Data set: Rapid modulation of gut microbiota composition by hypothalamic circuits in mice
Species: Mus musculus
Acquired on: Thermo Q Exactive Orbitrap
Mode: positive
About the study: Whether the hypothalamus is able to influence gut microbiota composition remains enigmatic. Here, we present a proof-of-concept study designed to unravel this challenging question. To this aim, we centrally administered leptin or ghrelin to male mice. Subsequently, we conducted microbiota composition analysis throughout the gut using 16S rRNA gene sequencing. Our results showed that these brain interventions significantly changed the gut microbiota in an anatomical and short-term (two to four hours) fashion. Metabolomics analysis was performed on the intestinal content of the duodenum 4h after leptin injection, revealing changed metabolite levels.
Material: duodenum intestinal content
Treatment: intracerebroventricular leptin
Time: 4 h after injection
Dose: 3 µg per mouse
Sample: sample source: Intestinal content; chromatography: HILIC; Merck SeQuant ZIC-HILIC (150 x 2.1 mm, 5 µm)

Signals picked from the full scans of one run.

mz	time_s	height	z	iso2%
329.181	635	1.9e5	-	-
75.100	635	1.2e5	-	-
92.037	635	7.1e4	-	-
246.144	638	1.5e6	-	-
341.122	638	7.4e5	-	-
132.106	638	5.8e5	-	-
602.314	638	5.1e5	-	-
132.061	638	2.2e5	-	-
73.084	638	1.7e5	-	-
186.149	638	1.7e5	-	-
116.037	638	1.1e5	-	-
210.112	638	1.0e5	-	-
93.045	638	9.4e4	-	-
119.093	638	8.9e4	-	-
133.099	642	4.1e5	-	-
146.165	642	2.5e5	-	-
234.149	642	2.4e5	-	-
474.255	642	1.3e5	-	-
79.992	645	1.1e6	-	-
205.118	645	7.1e5	-	-
112.896	645	5.6e5	-	-
80.009	645	5.3e5	-	-
79.994	645	3.1e5	-	-
121.016	645	2.0e5	-	-
190.912	645	2.0e5	-	-
139.915	645	1.7e5	-	-
114.893	645	1.6e5	-	-
79.982	645	1.4e5	-	-
374.808	648	1.9e6	-	-
116.107	648	9.3e5	-	-
458.770	648	9.2e5	-	-
80.987	648	8.3e5	-	-
138.116	648	8.2e5	-	-
152.054	648	7.5e5	-	-
128.107	648	5.0e5	-	-
92.110	648	4.8e5	-	-
116.066	648	4.3e5	-	-
77.091	648	3.6e5	-	-
172.133	648	3.0e5	-	-
130.123	648	2.4e5	-	-
166.093	648	2.2e5	-	-
160.133	648	2.0e5	-	-
146.097	648	2.0e5	-	-
189.017	648	1.9e5	-	-
96.044	648	1.8e5	-	-
89.071	648	1.5e5	-	-
216.123	648	1.5e5	-	-
167.083	648	1.5e5	-	-
116.038	648	1.3e5	-	-
586.318	648	1.3e5	-	-
148.060	648	1.3e5	-	-
151.058	648	1.0e5	-	-
136.043	648	9.8e4	-	-
131.049	648	9.7e4	-	-
164.107	648	7.6e4	-	-
110.054	648	7.2e4	-	-
79.993	651	6.6e5	-	-
111.044	651	6.5e5	-	-
129.105	651	5.5e5	-	-
152.022	651	4.6e5	-	-
319.140	651	4.2e5	-	-
75.076	651	2.2e5	-	-
103.054	651	2.1e5	-	-
106.951	651	1.5e5	-	-
233.078	651	1.3e5	-	-
104.053	651	1.3e5	-	-
403.218	651	1.2e5	-	-
166.096	651	1.2e5	-	-
126.091	651	1.0e5	-	-
86.060	654	1.1e6	-	-
133.032	654	1.1e6	-	-
180.087	654	9.9e5	-	-
164.092	654	9.4e5	-	-
177.102	654	5.4e5	-	-
116.075	654	5.2e5	1	56
150.076	654	4.4e5	-	-
116.066	654	4.0e5	-	-
144.081	654	3.8e5	-	-
103.087	654	3.8e5	-	-
348.176	654	3.6e5	-	-
160.076	654	3.6e5	-	-
117.068	654	2.9e5	-	-
156.102	654	2.6e5	-	-
158.068	654	2.3e5	-	-
182.030	654	2.1e5	-	-
155.069	654	1.7e5	-	-
149.060	654	1.4e5	-	-
134.027	654	8.8e4	-	-
121.087	654	8.0e4	-	-
137.046	658	1.8e6	1	5
128.070	658	1.7e6	1	-
157.097	658	7.2e5	-	-
206.117	658	5.8e5	-	-
142.086	658	4.9e5	-	-
192.102	658	3.6e5	-	-
101.060	658	2.6e5	-	-
175.110	658	2.3e5	-	-
190.090	658	2.0e5	-	-
112.076	658	1.8e5	-	-
192.108	658	1.7e5	-	-
521.511	658	1.6e5	-	-
418.229	658	1.5e5	-	-
166.144	658	9.6e4	-	-
123.044	658	8.4e4	-	-
203.139	661	9.5e5	-	-
284.160	661	6.8e5	-	-
188.103	661	4.8e5	-	-
143.081	661	1.8e5	-	-
139.086	661	1.4e5	-	-
172.097	661	1.1e5	-	-
107.049	661	1.0e5	-	-
152.082	661	9.4e4	-	-
389.202	661	9.3e4	-	-
220.118	661	8.9e4	-	-
81.034	661	7.4e4	-	-
215.139	664	1.8e6	-	-
64.016	664	1.8e6	-	-
215.069	664	1.4e6	-	-
147.113	664	1.4e6	-	-
347.192	664	8.9e5	-	-
402.234	664	7.4e5	-	-
83.058	664	4.9e5	-	-
204.134	664	4.5e5	-	-
432.245	664	4.2e5	-	-
245.186	664	4.0e5	-	-
444.245	664	3.9e5	-	-
205.097	664	3.6e5	-	-
201.123	664	2.3e5	-	-
112.089	664	2.0e5	-	-
502.498	664	1.8e5	-	-
165.055	664	1.5e5	-	-
141.102	664	1.5e5	-	-
109.076	664	1.1e5	-	-
333.176	667	1.6e6	1	-
91.052	667	1.5e6	-	-
111.092	667	1.4e6	-	-
502.262	667	1.2e6	1	-
90.031	667	8.8e5	-	-
117.066	667	5.2e5	-	-
306.165	667	3.7e5	-	-
342.165	667	3.6e5	-	-
377.203	667	2.4e5	-	-
276.155	667	2.4e5	-	-
375.187	667	2.2e5	-	-
374.203	667	2.1e5	-	-
288.155	667	2.0e5	-	-
786.600	667	1.2e5	-	-
72.081	670	1.5e6	-	-
727.373	670	1.1e6	-	-
93.059	670	8.6e5	-	-
322.106	670	7.6e5	-	-
107.065	670	7.0e5	-	-
388.218	670	6.4e5	-	-
131.090	670	3.6e5	-	-
120.059	670	2.6e5	-	-
114.128	670	2.3e5	-	-
416.213	670	2.2e5	-	-
758.569	670	2.0e5	-	-
75.057	670	1.6e5	-	-
404.213	670	1.1e5	-	-
124.073	673	6.7e5	-	-
160.097	673	4.5e5	-	-
239.102	673	4.0e5	-	-
236.149	673	3.9e5	-	-
125.071	673	3.9e5	-	-
78.067	673	3.3e5	-	-
108.057	673	2.1e5	-	-
560.303	673	2.0e5	-	-
92.002	673	1.8e5	-	-
406.172	673	1.6e5	-	-
124.077	673	1.6e5	-	-
98.060	673	1.6e5	-	-
84.066	673	1.0e5	-	-
170.032	676	1.4e6	-	-
152.065	676	4.9e5	-	-
115.050	676	1.9e5	-	-
80.037	676	1.2e5	-	-
132.088	680	1.2e6	-	-
115.069	680	1.0e6	-	-
132.087	680	9.3e5	-	-
175.107	680	7.5e5	-	-
132.095	680	6.4e5	-	-
132.059	680	5.4e5	-	-
83.040	680	1.7e5	-	-
459.256	680	1.4e5	-	-
85.067	680	1.1e5	-	-
205.118	683	1.1e6	-	-
407.228	683	9.0e5	-	-
76.039	683	6.1e5	-	-
390.198	683	5.7e5	-	-
245.135	683	3.5e5	-	-
232.129	683	3.5e5	-	-
317.182	683	2.1e5	-	-
80.049	683	1.9e5	-	-
233.149	683	1.8e5	-	-
62.060	686	1.6e6	-	-
74.096	686	1.5e6	-	-
188.128	686	5.7e5	-	-
182.985	686	3.9e5	-	-
92.016	686	3.9e5	-	-
130.050	686	3.1e5	-	-
270.145	686	2.5e5	-	-
341.182	686	2.2e5	-	-
124.059	686	1.8e5	-	-
430.229	686	1.2e5	-	-
227.125	689	2.7e5	-	-
81.042	689	1.5e5	-	-
180.102	689	1.4e5	-	-
133.098	689	1.0e5	-	-
377.324	689	7.6e4	-	-
154.074	692	1.6e6	-	-
122.071	692	1.2e6	-	-
144.048	692	4.7e5	-	-
156.964	692	1.6e5	-	-
140.082	692	1.2e5	-	-
140.068	692	7.6e4	-	-
64.018	696	1.0e6	1	-
64.019	696	5.4e5	-	-
164.029	696	2.3e5	-	-
90.972	696	2.0e5	-	-
173.043	696	1.8e5	-	-
216.923	696	1.8e5	-	-
64.020	696	1.8e5	-	-
202.006	696	1.7e5	-	-
105.073	696	1.4e5	-	-
148.935	696	1.1e5	-	-
337.981	696	9.4e4	-	-
122.058	696	9.3e4	-	-
442.024	699	1.3e6	-	-
240.967	699	1.3e6	-	-
199.991	699	1.2e6	-	-
770.851	699	1.2e6	-	-
308.954	699	1.1e6	-	-
106.039	699	1.1e6	-	-
510.012	699	9.0e5	-	-
376.942	699	8.7e5	-	-
134.019	699	8.0e5	-	-
65.013	699	7.9e5	-	-
91.980	699	6.9e5	-	-
444.929	699	6.7e5	-	-
838.839	699	5.7e5	-	-
90.974	699	5.2e5	-	-
580.904	699	4.1e5	-	-
92.981	699	3.4e5	-	-
146.019	699	3.1e5	-	-
82.026	699	2.9e5	-	-
90.973	699	2.3e5	-	-
91.000	699	2.3e5	-	-
269.993	699	2.3e5	-	-
204.036	699	1.8e5	-	-
90.953	699	1.5e5	-	-
176.066	699	1.3e5	-	-
114.033	699	1.2e5	-	-
528.009	699	8.8e4	-	-
105.039	702	8.7e5	-	-
370.052	702	3.6e5	-	-
191.103	702	3.6e5	-	-
105.047	702	3.4e5	-	-
90.981	702	2.7e5	-	-
392.034	702	2.5e5	-	-
135.003	702	1.6e5	-	-
105.048	702	1.5e5	-	-
460.021	702	1.4e5	-	-
242.925	702	6.4e4	-	-
121.974	702	4.8e4	-	-
102.128	702	4.4e4	-	-
231.170	705	1.3e6	-	-
105.014	705	2.3e5	-	-
217.105	705	1.7e5	-	-
502.498	705	1.1e5	-	-
187.059	705	9.3e4	-	-
243.941	705	6.4e4	-	-
327.015	708	1.6e6	-	-
230.096	708	1.1e6	-	-
252.078	708	5.9e5	-	-
109.072	708	4.3e4	-	-
117.066	712	1.9e6	-	-
148.080	712	1.0e6	-	-
169.058	712	6.0e5	-	-
171.076	712	2.0e5	-	-
325.043	712	1.2e5	-	-
77.036	715	3.9e5	-	-
236.149	715	2.5e5	-	-
372.310	715	1.7e5	-	-
489.279	715	1.1e5	-	-
120.069	715	7.7e4	-	-
282.279	715	7.3e4	-	-
324.289	715	7.2e4	-	-
209.946	715	6.5e4	-	-
124.075	715	5.7e4	-	-
81.025	715	5.7e4	-	-
181.134	715	5.0e4	-	-
127.123	715	4.9e4	-	-
191.103	718	1.1e6	-	-
150.014	718	8.7e5	-	-
76.042	718	6.7e5	-	-
166.053	718	5.7e5	-	-
76.037	718	5.6e5	-	-
76.038	718	5.2e5	-	-
175.107	718	2.8e5	-	-
122.027	718	2.1e5	-	-
76.057	718	1.9e5	-	-
114.034	718	1.9e5	-	-
173.078	718	1.7e5	-	-
146.165	718	1.7e5	-	-
74.071	718	8.1e4	-	-
92.037	718	5.0e4	-	-
177.025	721	1.2e6	-	-
348.070	721	4.7e5	1	-
114.062	721	4.5e5	-	-
116.034	721	4.0e5	-	-
360.187	721	3.6e5	-	-
87.055	721	3.4e5	-	-
345.175	721	1.3e5	-	-
231.097	721	1.2e5	-	-
152.022	721	1.1e5	-	-
81.988	721	9.9e4	-	-
333.177	721	9.1e4	-	-
123.092	721	8.0e4	-	-
137.065	721	5.5e4	-	-
122.084	725	1.9e6	-	-
467.298	725	7.9e5	-	-
170.092	725	6.9e5	1	-
88.039	725	6.1e5	-	-
126.055	725	4.6e5	-	-
114.070	725	4.4e5	-	-
219.097	725	4.4e5	-	-
121.076	725	2.1e5	-	-
141.066	725	1.9e5	-	-
173.021	725	1.8e5	-	-
601.335	725	1.8e5	-	-
598.319	725	1.6e5	-	-
190.107	725	1.6e5	-	-
146.118	725	1.6e5	-	-
185.128	725	1.2e5	-	-
114.055	725	1.1e5	-	-
119.082	725	1.1e5	-	-
155.081	725	1.0e5	-	-
174.124	725	1.0e5	-	-
152.059	725	8.9e4	-	-
282.110	725	8.6e4	-	-
213.123	725	8.2e4	-	-
135.092	725	8.1e4	-	-
183.085	725	7.9e4	-	-
157.061	725	7.5e4	-	-
78.046	725	7.2e4	-	-
172.133	725	7.2e4	-	-
222.149	725	6.7e4	-	-
154.086	725	6.1e4	-	-
124.087	725	6.0e4	-	-
409.314	725	5.7e4	-	-
152.107	725	5.5e4	-	-
103.054	725	5.3e4	-	-
233.149	725	5.3e4	-	-
81.034	725	5.2e4	-	-
73.084	725	5.1e4	-	-
228.134	725	4.1e4	-	-
79.990	728	1.1e6	-	-
115.063	728	8.5e5	1	-
130.159	728	8.0e5	-	-
367.143	728	7.1e5	-	-
139.055	728	5.6e5	-	-
178.009	728	5.1e5	-	-
512.258	728	3.4e5	-	-
341.182	728	3.3e5	-	-
248.124	728	2.5e5	-	-
439.266	728	1.8e5	-	-
327.166	728	1.6e5	-	-
130.123	728	1.4e5	-	-
123.099	728	1.4e5	-	-
742.297	728	1.4e5	-	-
190.119	728	1.3e5	-	-
715.377	728	1.2e5	-	-
347.192	728	1.1e5	-	-
402.198	728	1.1e5	-	-
75.100	728	9.4e4	-	-
438.234	728	8.7e4	-	-
163.116	728	8.0e4	-	-
149.074	728	7.9e4	-	-
252.095	728	7.4e4	-	-
118.090	728	7.3e4	-	-
140.071	728	7.3e4	-	-
120.090	728	7.1e4	-	-
145.097	728	6.6e4	-	-
204.123	728	6.1e4	-	-
406.295	728	5.8e4	-	-
786.599	728	5.7e4	-	-
432.280	728	5.2e4	-	-
202.155	728	5.1e4	-	-
97.063	728	4.7e4	-	-
759.571	728	4.6e4	-	-
88.112	731	1.6e6	-	-
568.291	731	1.6e6	1	21
62.060	731	1.3e6	-	-
123.055	731	9.2e5	-	-
244.129	731	6.5e5	-	-
114.062	731	5.4e5	-	-
114.063	731	5.2e5	-	-
284.649	731	4.0e5	-	-
349.171	731	3.3e5	-	-
